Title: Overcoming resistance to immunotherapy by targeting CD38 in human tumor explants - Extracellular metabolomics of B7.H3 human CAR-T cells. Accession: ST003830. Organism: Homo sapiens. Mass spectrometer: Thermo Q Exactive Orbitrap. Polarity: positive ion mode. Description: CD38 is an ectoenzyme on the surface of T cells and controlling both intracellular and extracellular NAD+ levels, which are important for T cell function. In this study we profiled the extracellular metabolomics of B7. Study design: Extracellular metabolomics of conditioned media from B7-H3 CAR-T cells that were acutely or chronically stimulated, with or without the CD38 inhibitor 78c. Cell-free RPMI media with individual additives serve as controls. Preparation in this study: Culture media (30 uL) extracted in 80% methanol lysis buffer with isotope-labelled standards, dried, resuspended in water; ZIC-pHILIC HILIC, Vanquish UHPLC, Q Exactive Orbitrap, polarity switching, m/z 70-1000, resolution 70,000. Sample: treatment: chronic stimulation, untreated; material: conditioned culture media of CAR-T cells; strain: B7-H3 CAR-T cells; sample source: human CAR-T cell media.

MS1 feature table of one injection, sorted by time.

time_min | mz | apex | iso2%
2.17 | 321.091 | 1.9e6 | -
2.17 | 212.101 | 1.8e6 | -
2.17 | 167.118 | 1.6e6 | -
2.17 | 233.124 | 1.3e6 | -
2.17 | 534.313 | 1.2e6 | -
2.17 | 171.065 | 1.2e6 | -
2.17 | 212.165 | 1.0e6 | -
2.17 | 339.155 | 9.9e5 | -
2.17 | 155.118 | 9.1e5 | -
2.17 | 260.113 | 7.1e5 | -
2.17 | 510.320 | 6.4e5 | -
2.17 | 267.159 | 5.8e5 | -
2.17 | 273.091 | 5.0e5 | -
2.17 | 524.218 | 4.3e5 | -
2.17 | 303.135 | 4.3e5 | -
2.17 | 255.107 | 3.9e5 | -
2.17 | 293.149 | 3.9e5 | -
2.19 | 183.077 | 2.9e6 | -
2.19 | 446.260 | 2.7e6 | -
2.19 | 299.149 | 2.5e6 | -
2.19 | 250.107 | 2.2e6 | -
2.19 | 490.286 | 1.4e6 | -
2.19 | 135.081 | 1.4e6 | -
2.19 | 197.129 | 1.4e6 | -
2.19 | 466.316 | 1.2e6 | -
2.19 | 165.076 | 1.1e6 | -
2.19 | 229.155 | 1.0e6 | -
2.19 | 305.157 | 8.8e5 | -
2.19 | 302.233 | 7.7e5 | -
2.19 | 152.107 | 7.3e5 | -
2.19 | 231.149 | 6.4e5 | -
2.19 | 154.123 | 6.3e5 | -
2.19 | 179.128 | 6.1e5 | -
2.19 | 237.160 | 5.2e5 | -
2.19 | 496.176 | 5.0e5 | -
2.19 | 500.185 | 4.9e5 | -
2.19 | 295.165 | 4.4e5 | -
2.19 | 315.133 | 4.4e5 | -
2.19 | 188.074 | 4.4e5 | -
2.19 | 231.113 | 4.3e5 | -
2.19 | 265.155 | 3.6e5 | -
2.21 | 281.096 | 3.7e6 | -
2.21 | 325.122 | 3.6e6 | -
2.21 | 466.201 | 3.3e6 | -
2.21 | 545.208 | 3.3e6 | -
2.21 | 402.234 | 3.1e6 | -
2.21 | 227.103 | 3.0e6 | -
2.21 | 274.107 | 2.5e6 | -
2.21 | 304.129 | 2.3e6 | -
2.21 | 325.103 | 2.2e6 | -
2.21 | 475.219 | 1.9e6 | -
2.21 | 174.149 | 1.8e6 | -
2.21 | 193.097 | 1.6e6 | -
2.21 | 288.217 | 1.5e6 | -
2.21 | 566.136 | 1.5e6 | -
2.21 | 253.071 | 1.5e6 | -
2.21 | 184.170 | 1.4e6 | -
2.21 | 151.087 | 1.4e6 | -
2.21 | 301.122 | 1.3e6 | -
2.21 | 262.151 | 1.1e6 | -
2.21 | 321.131 | 9.9e5 | -
2.21 | 162.092 | 9.6e5 | -
2.21 | 261.131 | 9.1e5 | -
2.21 | 222.113 | 9.0e5 | -
2.21 | 275.139 | 8.9e5 | -
2.21 | 284.133 | 8.8e5 | -
2.21 | 215.139 | 7.7e5 | -
2.21 | 390.088 | 7.5e5 | -
2.21 | 300.216 | 6.1e5 | -
2.21 | 167.107 | 6.1e5 | -
2.21 | 249.087 | 5.7e5 | -
2.21 | 156.102 | 5.6e5 | -
2.21 | 255.159 | 5.5e5 | -
2.21 | 220.043 | 5.4e5 | -
2.21 | 177.112 | 5.3e5 | -
2.21 | 193.134 | 5.2e5 | -
2.21 | 165.102 | 4.6e5 | -
2.21 | 198.149 | 4.3e5 | -
2.21 | 107.086 | 4.3e5 | -
2.21 | 235.133 | 4.1e5 | -
2.21 | 225.123 | 4.0e5 | -
2.21 | 220.108 | 3.9e5 | -
2.21 | 145.072 | 3.8e5 | -
2.21 | 265.130 | 3.4e5 | -
2.23 | 225.087 | 1.6e6 | -
2.23 | 162.076 | 1.3e6 | -
2.23 | 341.171 | 1.1e6 | -
2.23 | 158.081 | 8.7e5 | -
2.23 | 291.134 | 7.3e5 | -
2.23 | 407.170 | 6.8e5 | -
2.23 | 271.165 | 6.7e5 | -
2.23 | 237.196 | 6.4e5 | -
2.23 | 128.107 | 6.3e5 | -
2.23 | 279.098 | 5.9e5 | -
2.23 | 126.091 | 5.0e5 | -
2.23 | 124.063 | 4.8e5 | -
2.23 | 631.244 | 4.7e5 | -
2.25 | 260.140 | 1.2e6 | -
2.25 | 217.097 | 6.5e5 | -
2.25 | 476.093 | 5.3e5 | -
2.25 | 261.121 | 4.4e5 | -
2.25 | 383.226 | 4.1e5 | -
2.27 | 358.207 | 1.5e6 | -
2.27 | 155.082 | 1.3e6 | -
2.27 | 153.102 | 1.0e6 | -
2.27 | 274.201 | 8.2e5 | -
2.27 | 194.085 | 6.1e5 | -
2.27 | 152.082 | 4.9e5 | -
2.27 | 137.082 | 4.4e5 | -
2.27 | 284.095 | 3.7e5 | -
2.29 | 184.097 | 1.2e6 | -
2.29 | 274.092 | 1.2e6 | -
2.29 | 166.050 | 1.1e6 | -
2.29 | 178.123 | 9.8e5 | -
2.29 | 185.064 | 8.0e5 | -
2.29 | 123.040 | 4.7e5 | -
2.31 | 194.118 | 6.8e5 | -
2.35 | 159.092 | 2.6e6 | -
2.35 | 186.113 | 7.9e5 | -
2.35 | 146.060 | 5.6e5 | -
2.35 | 200.056 | 5.3e5 | -
2.35 | 142.086 | 3.5e5 | -
2.37 | 217.105 | 1.4e6 | -
2.37 | 212.149 | 1.2e6 | -
2.37 | 234.077 | 1.1e6 | -
2.37 | 283.030 | 7.2e5 | -
2.37 | 142.061 | 7.0e5 | -
2.37 | 181.097 | 6.1e5 | -
2.37 | 204.123 | 5.7e5 | -
2.37 | 174.113 | 5.3e5 | -
2.37 | 274.128 | 5.2e5 | -
2.37 | 133.076 | 5.2e5 | -
2.37 | 314.124 | 4.7e5 | -
2.37 | 177.066 | 4.6e5 | -
2.37 | 169.061 | 4.0e5 | -
2.37 | 338.342 | 3.4e5 | -
2.39 | 144.048 | 1.3e6 | -
2.39 | 260.059 | 7.9e5 | -
2.39 | 168.102 | 3.4e5 | -
2.40 | 196.097 | 6.6e5 | -
2.40 | 142.069 | 5.1e5 | -
2.42 | 267.145 | 2.9e6 | -
2.42 | 250.119 | 2.2e6 | -
2.42 | 173.129 | 5.2e5 | -
2.42 | 384.129 | 4.9e5 | -
2.42 | 175.119 | 4.9e5 | -
2.44 | 127.050 | 2.7e6 | -
2.44 | 109.040 | 1.3e6 | -
2.44 | 121.076 | 1.3e6 | -
2.44 | 139.087 | 1.1e6 | -
2.44 | 167.074 | 6.0e5 | -
2.44 | 199.072 | 5.6e5 | -
2.44 | 160.069 | 4.8e5 | -
2.44 | 123.092 | 4.5e5 | -
2.44 | 211.046 | 4.0e5 | -
2.46 | 132.102 | 2.2e6 | -
2.46 | 151.123 | 1.9e6 | -
2.46 | 85.040 | 9.8e5 | -
2.46 | 206.093 | 6.6e5 | -
2.46 | 86.097 | 6.5e5 | -
2.46 | 170.131 | 5.0e5 | -
2.46 | 142.050 | 4.7e5 | -
2.46 | 124.043 | 4.3e5 | -
2.46 | 117.066 | 3.7e5 | -
2.46 | 195.113 | 3.7e5 | -
2.46 | 166.053 | 3.6e5 | -
2.48 | 109.076 | 3.5e6 | -
2.48 | 125.107 | 2.6e6 | -
2.48 | 170.081 | 1.9e6 | -
2.48 | 124.076 | 1.3e6 | -
2.48 | 141.102 | 1.2e6 | -
2.48 | 325.085 | 7.7e5 | -
2.48 | 168.079 | 5.4e5 | -
2.48 | 169.126 | 5.2e5 | -
2.48 | 120.068 | 4.7e5 | -
2.48 | 155.107 | 4.4e5 | -
2.48 | 302.123 | 3.7e5 | -
2.50 | 198.053 | 2.1e6 | -
2.50 | 222.053 | 1.6e6 | -
2.50 | 136.063 | 1.0e6 | -
2.50 | 264.108 | 9.5e5 | -
2.50 | 172.097 | 6.6e5 | -
2.50 | 241.082 | 6.1e5 | -
2.50 | 169.141 | 4.7e5 | -
2.50 | 286.129 | 3.5e5 | -
2.52 | 154.050 | 8.5e5 | -
2.52 | 130.065 | 3.9e5 | -
2.52 | 207.149 | 3.6e5 | -
2.54 | 260.186 | 1.1e6 | -
2.54 | 158.154 | 8.1e5 | -
2.54 | 187.225 | 5.2e5 | -
2.56 | 213.124 | 2.0e6 | -
2.56 | 228.087 | 1.5e6 | -
2.56 | 156.138 | 9.8e5 | -
2.56 | 175.087 | 6.3e5 | -
2.56 | 220.082 | 5.8e5 | -
2.56 | 257.063 | 3.7e5 | -
2.56 | 257.150 | 3.4e5 | -
2.58 | 138.066 | 1.5e6 | -
2.58 | 138.091 | 1.2e6 | -
2.58 | 227.139 | 5.2e5 | -
2.58 | 182.081 | 3.5e5 | -
2.60 | 98.071 | 1.1e6 | -
2.62 | 271.043 | 4.3e5 | -
2.62 | 169.076 | 4.1e5 | -
2.64 | 257.113 | 4.7e5 | -
2.66 | 130.086 | 1.3e6 | -
2.66 | 228.196 | 1.3e6 | -
2.66 | 243.106 | 5.7e5 | -
2.66 | 137.107 | 5.2e5 | -
2.66 | 112.076 | 4.1e5 | -
2.67 | 168.123 | 3.7e6 | -
2.67 | 89.060 | 1.4e6 | -
2.67 | 116.017 | 1.2e6 | -
2.67 | 202.108 | 1.2e6 | -
2.67 | 173.079 | 1.1e6 | -
2.67 | 98.071 | 8.6e5 | -
2.67 | 156.077 | 7.5e5 | -
2.67 | 110.060 | 6.6e5 | -
2.67 | 297.108 | 6.2e5 | -
2.67 | 269.139 | 6.0e5 | -
2.67 | 133.086 | 5.8e5 | -
2.67 | 112.112 | 5.5e5 | -
2.67 | 168.138 | 5.3e5 | -
2.67 | 157.072 | 5.1e5 | -
2.67 | 113.035 | 3.9e5 | -
2.67 | 172.061 | 3.4e5 | -
2.69 | 76.039 | 2.0e6 | -
2.69 | 199.144 | 1.6e6 | -
2.69 | 372.129 | 9.8e5 | -
2.69 | 147.055 | 9.4e5 | -
2.69 | 208.097 | 8.8e5 | -
2.69 | 182.045 | 8.5e5 | -
2.69 | 95.060 | 5.6e5 | -
2.69 | 230.066 | 4.4e5 | -
2.69 | 266.114 | 4.1e5 | -
2.73 | 185.129 | 1.6e6 | -
2.73 | 124.063 | 1.4e6 | -
2.73 | 197.092 | 9.0e5 | -
2.73 | 210.113 | 3.4e5 | -
2.75 | 169.097 | 2.7e6 | -
2.75 | 153.066 | 1.5e6 | -
2.75 | 146.045 | 1.3e6 | -
2.75 | 323.106 | 1.0e6 | -
2.75 | 188.128 | 8.3e5 | -
2.75 | 194.093 | 7.3e5 | -
2.75 | 198.076 | 5.8e5 | -
2.75 | 256.082 | 4.9e5 | -
2.75 | 205.097 | 4.5e5 | -
2.75 | 216.063 | 3.7e5 | -
2.75 | 140.034 | 3.5e5 | -
2.75 | 238.045 | 3.4e5 | -
2.77 | 139.050 | 8.2e5 | -
2.77 | 200.092 | 6.5e5 | -
2.77 | 206.103 | 5.3e5 | -
2.77 | 131.082 | 5.1e5 | -
2.77 | 258.080 | 4.6e5 | -
2.79 | 183.113 | 2.1e6 | -
2.79 | 298.097 | 1.9e6 | -
2.79 | 251.103 | 1.5e6 | -
2.79 | 221.092 | 1.1e6 | -
2.79 | 283.093 | 1.0e6 | -
2.79 | 537.152 | 7.1e5 | -
2.79 | 345.088 | 3.4e5 | -
2.81 | 154.098 | 1.9e6 | -
2.81 | 139.039 | 1.9e6 | -
2.81 | 170.045 | 1.8e6 | -
2.81 | 188.056 | 1.8e6 | -
2.81 | 187.060 | 1.4e6 | -
2.81 | 73.076 | 1.4e6 | -
2.81 | 98.071 | 1.2e6 | -
2.81 | 206.066 | 6.9e5 | -
2.81 | 228.048 | 6.6e5 | -
2.81 | 137.082 | 4.9e5 | -
2.81 | 150.103 | 4.0e5 | -
2.83 | 181.109 | 1.4e6 | -
2.83 | 161.071 | 1.2e6 | -
2.83 | 210.076 | 5.5e5 | -
2.83 | 156.071 | 5.2e5 | -
2.85 | 202.180 | 3.6e6 | -
2.85 | 190.098 | 1.5e6 | -
2.87 | 182.093 | 6.2e5 | -
2.87 | 268.082 | 4.3e5 | -
2.87 | 102.091 | 3.6e5 | -
2.87 | 280.102 | 3.5e5 | -
2.89 | 100.076 | 2.3e6 | -
2.89 | 232.082 | 1.7e6 | -
2.89 | 225.087 | 1.5e6 | -
2.89 | 244.082 | 6.9e5 | -
2.89 | 273.108 | 5.9e5 | -
2.89 | 476.093 | 5.5e5 | -
2.89 | 456.105 | 4.3e5 | -
2.89 | 254.064 | 3.9e5 | -
2.89 | 262.129 | 3.9e5 | -
2.91 | 279.091 | 7.6e5 | -
2.91 | 120.066 | 7.3e5 | -
2.91 | 156.060 | 6.4e5 | -
2.91 | 252.108 | 4.7e5 | -
2.91 | 268.129 | 4.7e5 | -
2.91 | 143.045 | 4.2e5 | -
2.93 | 157.061 | 2.3e6 | -
2.93 | 242.223 | 6.3e5 | -
2.93 | 174.022 | 6.1e5 | -
2.95 | 180.066 | 2.7e6 | -
2.95 | 226.108 | 1.2e6 | -
2.95 | 138.055 | 1.1e6 | -
2.95 | 128.051 | 1.1e6 | -
2.95 | 172.006 | 7.6e5 | -
2.95 | 203.082 | 6.1e5 | -
2.95 | 227.055 | 4.2e5 | -
2.95 | 257.059 | 3.9e5 | -
2.96 | 97.076 | 1.8e6 | -
2.96 | 297.154 | 5.7e5 | -
2.96 | 152.047 | 5.2e5 | -
2.96 | 127.055 | 4.1e5 | -
2.98 | 146.060 | 2.7e6 | -
2.98 | 105.034 | 2.3e6 | -
2.98 | 118.065 | 1.6e6 | -
2.98 | 314.181 | 1.4e6 | -
2.98 | 74.060 | 1.4e6 | -
2.98 | 243.111 | 7.3e5 | -
2.98 | 235.119 | 5.6e5 | -
2.98 | 157.035 | 5.5e5 | -
2.98 | 243.108 | 5.4e5 | -
2.98 | 239.103 | 5.2e5 | -
2.98 | 120.048 | 4.8e5 | -
2.98 | 201.124 | 3.6e5 | -
2.98 | 80.021 | 3.4e5 | -
3.00 | 227.066 | 2.4e6 | -
3.00 | 244.095 | 7.6e5 | -
3.00 | 224.030 | 4.2e5 | -
3.02 | 123.093 | 1.8e6 | -
3.02 | 187.054 | 1.0e6 | -
3.02 | 123.041 | 9.3e5 | -
3.02 | 180.077 | 5.0e5 | -
3.02 | 272.186 | 4.3e5 | -
3.02 | 181.061 | 3.5e5 | -
3.04 | 119.061 | 2.3e6 | -
3.04 | 174.055 | 1.1e6 | -
3.04 | 123.064 | 1.0e6 | -
3.04 | 123.069 | 7.3e5 | -
3.04 | 80.049 | 6.4e5 | -
3.04 | 237.135 | 6.0e5 | -
3.04 | 166.086 | 4.5e5 | -
3.06 | 123.061 | 2.7e6 | 54
3.06 | 123.091 | 1.8e6 | -
3.06 | 123.019 | 1.7e6 | -
3.06 | 123.063 | 8.4e5 | -
3.08 | 98.071 | 3.7e6 | -
3.08 | 112.087 | 3.3e6 | -
3.08 | 73.076 | 3.2e6 | -
3.08 | 101.071 | 2.5e6 | -
3.08 | 164.082 | 1.1e6 | -
3.08 | 139.098 | 9.3e5 | -
3.08 | 122.071 | 6.3e5 | -
3.08 | 447.120 | 5.9e5 | -
3.08 | 115.050 | 5.1e5 | -
3.08 | 283.122 | 5.0e5 | -
3.08 | 129.102 | 3.8e5 | -
3.08 | 438.206 | 3.5e5 | -
3.10 | 215.139 | 2.5e6 | -
3.10 | 123.020 | 1.3e6 | -
3.10 | 123.071 | 6.3e5 | -
3.10 | 235.081 | 4.8e5 | -
3.10 | 196.097 | 3.8e5 | -
3.10 | 179.082 | 3.5e5 | -
3.12 | 228.269 | 2.1e6 | -
3.12 | 229.155 | 1.8e6 | -
3.12 | 201.087 | 1.7e6 | -
3.12 | 150.058 | 7.8e5 | -
3.12 | 168.090 | 5.8e5 | -
3.12 | 288.108 | 4.1e5 | -
3.12 | 277.118 | 3.5e5 | -
3.12 | 185.071 | 3.5e5 | -
3.14 | 140.082 | 2.7e6 | -
3.14 | 220.108 | 2.5e6 | -
3.14 | 141.102 | 2.4e6 | -
3.14 | 98.073 | 8.1e5 | -
3.14 | 290.069 | 7.4e5 | -
3.14 | 343.096 | 6.2e5 | -
3.14 | 208.108 | 5.2e5 | -
3.14 | 98.060 | 4.7e5 | -
3.14 | 205.097 | 4.6e5 | -
3.14 | 277.064 | 4.5e5 | -
3.14 | 316.096 | 3.7e5 | -
3.14 | 282.120 | 3.4e5 | -
3.16 | 176.118 | 1.2e6 | -
3.16 | 248.113 | 1.0e6 | -
3.16 | 179.074 | 4.7e5 | -
3.16 | 315.112 | 3.6e5 | -
3.18 | 238.107 | 1.7e6 | -
3.18 | 200.056 | 1.0e6 | -
3.18 | 322.140 | 7.6e5 | -
3.18 | 276.144 | 4.7e5 | -
3.19 | 160.061 | 3.1e6 | 8
3.19 | 136.087 | 2.1e6 | -
3.19 | 264.108 | 1.5e6 | -
3.19 | 247.108 | 1.1e6 | -
3.19 | 174.076 | 7.0e5 | -
3.19 | 171.149 | 6.1e5 | -
